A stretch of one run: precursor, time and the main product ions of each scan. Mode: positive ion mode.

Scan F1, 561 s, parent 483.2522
121.0642:18 123.0403:100 137.0545:28 177.0878:29 179.0673:16 181.0808:54 183.0613:20 193.0830:35 195.0978:18 209.0778:19 221.1134:29 223.0919:30 235.1262:16 237.1089:31 253.1020:22 255.1178:21 279.1543:19 291.1529:18 294.1365:17 295.1490:31 351.1770:20 481.2602:66

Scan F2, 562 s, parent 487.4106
123.0414:9 137.0562:4 158.9626:3 177.0876:2 179.0647:3 181.0823:4 184.8877:3 193.0800:4 195.0976:3 197.0773:6 209.0753:6 221.1090:2 223.0881:2 235.0898:3 235.1317:2 251.0871:3 253.1048:3 253.1412:4 255.1165:4 279.1574:3 485.3926:15 487.4096:100

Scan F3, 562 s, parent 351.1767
80.9484:5 121.0590:4 123.0420:9 163.0717:5 179.0654:4 193.0804:5 209.0780:5 235.0921:11 235.1318:4 236.1317:5 237.1059:5 265.0992:4 289.1372:5 291.1544:8 293.1353:13 331.1850:4 349.1823:100 351.1802:14

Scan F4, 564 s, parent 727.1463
123.0404:15 181.0826:5 195.0961:6 197.0764:5 209.0766:5 211.0904:5 221.1100:4 237.1073:5 307.1518:4 320.8650:5 685.4306:7 711.9601:5 712.1993:4 712.4489:8 723.4653:13 723.7174:6 724.4956:7 724.7399:5 725.4611:8 725.5551:5 725.6075:8 727.1475:100

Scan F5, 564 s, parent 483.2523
121.0603:25 123.0414:100 137.0560:43 164.0804:24 179.0659:36 181.0830:69 193.0818:40 195.0981:24 197.0755:28 209.0744:25 221.1112:50 223.0937:32 235.1310:25 237.1078:67 251.1262:27 255.1171:23 277.1397:23 279.1535:22 295.1481:33 353.1960:22 481.2622:58 483.2530:36

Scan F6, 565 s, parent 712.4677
123.0406:7 163.0695:4 179.0671:4 181.0826:6 193.0802:5 195.0969:4 197.0744:7 200.9508:4 209.0769:4 221.1123:4 223.0900:5 235.1277:3 237.1098:3 255.1215:5 279.1176:3 295.1527:4 369.1869:4 701.2019:5 709.1609:14 710.1656:14 710.8630:4 712.4696:100

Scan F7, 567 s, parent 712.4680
123.0412:11 137.0566:5 179.0679:4 183.0612:3 193.0803:4 197.0757:6 200.9543:4 207.0961:3 209.0779:5 211.0876:3 223.0940:3 237.1077:6 295.1490:3 369.1824:3 700.9515:5 701.4526:5 708.9466:3 709.1704:3 709.3226:3 709.4647:3 710.8410:3 712.4707:100

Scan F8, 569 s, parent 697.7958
123.0413:7 179.0664:3 181.0823:5 193.0812:3 195.0968:5 197.0774:6 209.0770:5 221.1122:5 226.9496:4 251.1223:5 255.1197:4 267.1210:3 313.1627:3 678.9363:13 679.1871:13 679.4325:10 679.6888:8 694.4399:4 695.3519:4 695.4706:4 695.7091:3 697.7950:100

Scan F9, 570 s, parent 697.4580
123.0409:8 179.0670:4 181.0811:7 184.8910:4 193.0824:6 195.0962:6 197.0801:5 209.0766:7 226.9504:10 237.1128:5 253.1031:4 255.1173:6 365.1918:3 656.9232:4 678.9351:8 679.1890:18 679.4409:18 679.6826:6 679.9354:6 695.4568:7 695.5487:4 697.4587:100

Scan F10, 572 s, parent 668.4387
123.0419:14 137.0556:9 158.9631:8 179.0653:7 181.0837:10 195.0999:10 197.0750:7 200.9513:11 209.0746:8 211.0916:6 223.0908:11 226.9521:8 237.1060:7 253.1013:8 255.1219:8 295.1530:6 307.1484:7 311.2908:13 329.1591:7 656.9198:7 665.3492:6 668.4365:100

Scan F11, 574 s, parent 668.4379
123.0409:17 137.0550:9 158.9618:4 181.0813:6 193.0820:8 195.0972:8 197.0756:6 200.9524:4 209.0754:6 211.0946:5 221.1156:6 223.0902:4 226.9507:7 237.1092:9 251.1239:4 255.1151:4 311.2918:12 329.1539:7 369.1845:6 665.4556:5 665.5204:4 668.4406:100

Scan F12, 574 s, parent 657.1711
123.0406:18 137.0553:24 164.0790:9 181.0839:14 195.0971:13 197.0787:9 209.0795:13 237.1093:15 252.8760:8 295.1471:8 313.1592:13 341.1552:8 369.1846:8 599.5004:10 653.7710:58 654.1040:30 654.4379:14 654.7690:12 655.3522:11 655.5272:19 655.5986:9 657.1724:100

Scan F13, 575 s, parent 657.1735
123.0408:45 137.0573:17 179.0663:16 181.0831:23 193.0830:11 195.0974:15 197.0779:23 207.0967:15 211.0940:12 221.1107:14 237.1082:16 253.1004:13 255.1191:18 353.1506:11 653.7693:83 654.1033:52 654.4365:42 654.7823:23 655.3231:14 655.3724:15 655.5406:22 657.1741:100

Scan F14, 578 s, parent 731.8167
123.0407:6 179.1009:4 181.0823:5 195.0956:6 197.0765:7 209.0778:6 235.1283:5 237.1093:4 253.1018:4 320.8615:5 387.1966:5 715.4561:6 715.7124:10 715.9579:7 716.2123:5 721.6011:5 728.4810:6 729.2108:5 729.3961:7 729.4587:7 729.5856:12 731.8181:100

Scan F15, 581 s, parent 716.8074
123.0394:9 137.0553:9 181.0811:9 193.0817:6 195.0976:5 197.0765:10 209.0786:5 237.1050:8 255.1175:6 267.1178:5 295.1501:7 378.9131:4 385.1824:5 704.7032:9 705.1973:6 713.5486:8 713.5900:8 713.6496:5 714.5892:5 714.6638:6 715.0212:5 716.8075:100

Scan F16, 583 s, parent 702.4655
123.0407:18 137.0579:7 158.9621:8 181.0833:6 193.0833:6 195.0979:7 197.0781:11 209.0791:7 226.9500:18 235.1312:7 263.1246:5 682.4390:14 682.6904:15 682.9448:13 683.1974:8 683.4425:6 699.4681:10 699.5437:8 700.3116:5 700.5887:8 700.7070:6 702.4671:100

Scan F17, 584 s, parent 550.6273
121.0613:2 123.0403:4 137.0577:2 163.0711:2 165.0522:1 177.0879:2 179.0689:2 181.0825:3 189.0489:1 197.0773:3 209.0770:2 235.1299:1 237.1078:2 251.1210:2 253.1030:1 267.1193:1 269.1356:2 271.1140:2 295.1513:2 298.3450:2 307.1472:1 550.6263:100

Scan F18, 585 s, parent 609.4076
123.0404:9 137.0557:4 181.0819:4 193.0808:3 195.0975:3 197.0774:4 200.9510:18 221.1130:2 223.0916:3 235.1231:3 237.1084:4 251.1238:3 253.0998:3 255.1159:5 267.1180:2 269.1319:3 271.1207:3 311.1490:2 329.1524:3 336.9287:2 607.4182:3 609.4086:100

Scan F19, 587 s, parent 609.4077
121.0610:2 123.0412:7 137.0547:2 165.0509:2 179.0665:3 181.0810:4 193.0847:2 195.0973:3 200.9500:19 209.0786:2 237.1068:4 251.1226:3 253.1004:2 255.1210:2 265.1400:2 277.1418:2 293.1357:2 325.1582:2 329.1552:3 335.1442:2 336.9226:2 609.4082:100

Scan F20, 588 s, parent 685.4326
123.0405:8 137.0544:2 163.0724:2 179.0669:2 181.0822:4 193.0843:2 195.0977:2 197.0754:4 211.0907:2 237.1108:2 251.1214:2 255.1171:3 293.1330:2 329.1532:2 671.9316:3 682.4406:4 682.6938:2 682.9381:4 683.1968:3 683.4382:5 683.5538:6 685.4311:100

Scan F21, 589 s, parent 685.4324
121.0614:2 123.0404:5 137.0579:4 179.0646:2 193.0827:3 195.0986:2 197.0744:2 209.0767:2 223.0935:3 237.1077:3 251.1239:2 253.1033:2 255.1186:3 295.1474:2 325.1591:2 329.1534:2 649.6620:2 682.6860:3 682.9381:3 683.4417:2 683.5684:5 685.4324:100

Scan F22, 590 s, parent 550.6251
123.0413:4 137.0561:3 139.0736:1 163.0749:2 163.1085:1 177.0884:2 181.0832:2 195.0960:2 197.0775:1 211.0917:2 221.1143:2 223.0900:2 237.1050:2 251.1244:1 269.1364:1 271.1129:1 291.1546:1 298.3445:2 547.3784:1 547.4666:2 548.3491:1 550.6259:100

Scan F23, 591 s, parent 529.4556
90.9755:2 123.0405:6 137.0569:3 158.9623:3 163.0731:2 179.0668:3 179.1050:2 181.0809:4 191.0636:2 195.0980:3 197.0779:4 200.9518:3 209.0762:5 223.0916:2 226.9496:2 237.1097:3 253.1053:2 255.1160:3 265.1392:2 267.1211:2 527.4387:19 529.4568:100

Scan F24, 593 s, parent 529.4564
123.0403:12 137.0541:4 158.9618:9 179.0666:4 181.0828:3 183.0604:3 193.0815:3 195.0986:4 197.0763:7 200.9491:2 209.0792:3 211.0975:3 226.9495:3 237.1080:4 253.1398:3 255.1201:4 267.1164:3 281.1311:3 313.1599:4 325.1605:3 527.4427:17 529.4553:100

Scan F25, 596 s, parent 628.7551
123.0404:11 137.0563:6 165.0515:3 177.0852:3 179.0668:7 181.0809:7 193.0822:4 195.0973:5 197.0759:5 209.0783:7 211.0926:3 223.0950:3 237.1073:7 253.1019:4 255.1187:6 309.1698:3 311.1437:5 313.1600:4 325.1602:3 329.1533:6 571.4960:3 628.7540:100

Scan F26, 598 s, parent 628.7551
123.0412:5 137.0562:3 181.0816:2 183.0617:2 193.0809:3 195.0975:4 197.0775:3 209.0762:3 223.0936:2 235.1271:2 237.1066:2 251.1208:2 255.1196:2 267.1198:2 293.1329:2 295.1479:2 309.1676:2 311.1438:2 323.1425:2 329.1537:3 571.5016:2 628.7547:100

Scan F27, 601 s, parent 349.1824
123.0438:3 137.0573:2 163.0698:3 165.0509:2 181.0804:2 193.0852:2 209.0758:2 221.1120:2 235.0929:3 235.1304:3 237.1089:2 263.1584:2 277.1425:2 289.1342:2 291.1163:5 291.1548:4 291.2318:2 293.1326:7 347.1772:6 347.2158:4 347.2545:3 349.1815:100

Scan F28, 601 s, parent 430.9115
90.9763:77 123.0418:23 137.0560:10 158.9626:100 165.0500:8 179.0630:10 181.0848:13 182.0855:9 184.8858:26 195.0995:7 197.0790:16 209.0774:13 211.0923:8 223.0924:14 226.9514:47 237.1113:7 255.1150:10 313.1292:6 355.2036:7 375.2493:7 429.2116:7 429.3225:17

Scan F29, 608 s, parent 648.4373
123.0404:6 137.0561:2 153.0507:2 177.0871:2 181.0829:4 193.0806:2 195.0963:2 197.0758:3 209.0795:2 211.0920:2 225.0696:2 226.9481:2 237.1079:2 255.1206:2 269.1357:2 329.1549:7 341.1512:2 343.1735:2 631.1578:2 645.5347:5 646.5404:2 648.4369:100

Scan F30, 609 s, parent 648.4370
123.0411:5 137.0568:2 179.0657:1 181.0813:2 183.0623:1 193.0802:1 195.0963:1 197.0763:2 209.0743:1 211.0949:1 237.1088:1 251.1217:1 253.1070:1 255.1184:2 271.1102:1 329.1544:3 330.1593:2 343.1672:1 631.4125:1 645.5346:2 646.5441:1 648.4362:100

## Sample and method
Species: Mus musculus
Mass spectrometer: maXis
Preparation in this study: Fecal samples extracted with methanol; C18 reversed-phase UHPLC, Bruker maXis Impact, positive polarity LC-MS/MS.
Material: feces
Method: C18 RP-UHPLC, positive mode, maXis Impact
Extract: methanol
Title: SEED Mouse Fecal
Tags: mouse, fecal, SEED
MassIVE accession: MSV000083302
